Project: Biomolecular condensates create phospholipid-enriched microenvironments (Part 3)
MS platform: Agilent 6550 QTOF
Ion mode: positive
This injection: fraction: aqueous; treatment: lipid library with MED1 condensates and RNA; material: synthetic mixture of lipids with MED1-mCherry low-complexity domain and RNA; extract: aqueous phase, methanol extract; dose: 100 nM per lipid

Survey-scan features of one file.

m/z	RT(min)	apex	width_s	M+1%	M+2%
161.096	8.78	1.6e4	89	-	-
341.198	8.78	1.2e4	50	-	-
255.158	8.78	9.3e3	38	-	-
211.131	8.78	9.2e3	33	-	-
250.182	8.78	9.0e3	43	-	-
291.159	8.78	8.5e3	17	-	-
365.244	8.78	8.5e3	37	-	-
254.145	8.78	6.9e3	34	-	-
316.249	8.78	6.3e3	5	-	-
103.061	8.78	5.6e3	11	-	-
302.197	8.79	3.6e4	152	-	-
353.233	8.79	2.4e4	111	-	-
269.247	8.79	2.1e4	108	-	-
102.091	8.79	2.0e4	71	-	-
146.045	8.79	1.8e4	13	-	-
58.064	8.79	1.1e4	10	-	-
169.088	8.79	8.8e3	41	-	-
259.160	8.79	7.8e3	8	-	-
281.248	8.79	7.3e3	36	-	-
208.130	8.79	7.1e3	7	-	-
202.144	8.79	6.5e3	29	-	-
333.315	8.79	6.1e3	31	-	-
155.082	8.81	3.1e4	16	-	-
327.289	8.81	1.1e4	47	-	-
273.179	8.81	1.0e4	46	-	-
144.066	8.81	1.0e4	16	-	-
342.060	8.81	9.2e3	11	-	-
343.228	8.81	8.9e3	9	-	-
341.304	8.81	8.8e3	42	-	-
109.101	8.81	8.4e3	33	-	-
354.286	8.81	8.3e3	41	-	-
197.119	8.81	7.5e3	32	-	-
302.039	8.81	7.2e3	7	-	-
309.279	8.81	6.3e3	34	-	-
337.063	8.81	5.5e3	10	-	-
271.227	8.83	1.3e4	65	-	-
359.185	8.83	1.0e4	28	-	-
372.241	8.83	8.9e3	38	-	-
343.256	8.83	8.1e3	6	-	-
155.106	8.83	7.5e3	35	-	-
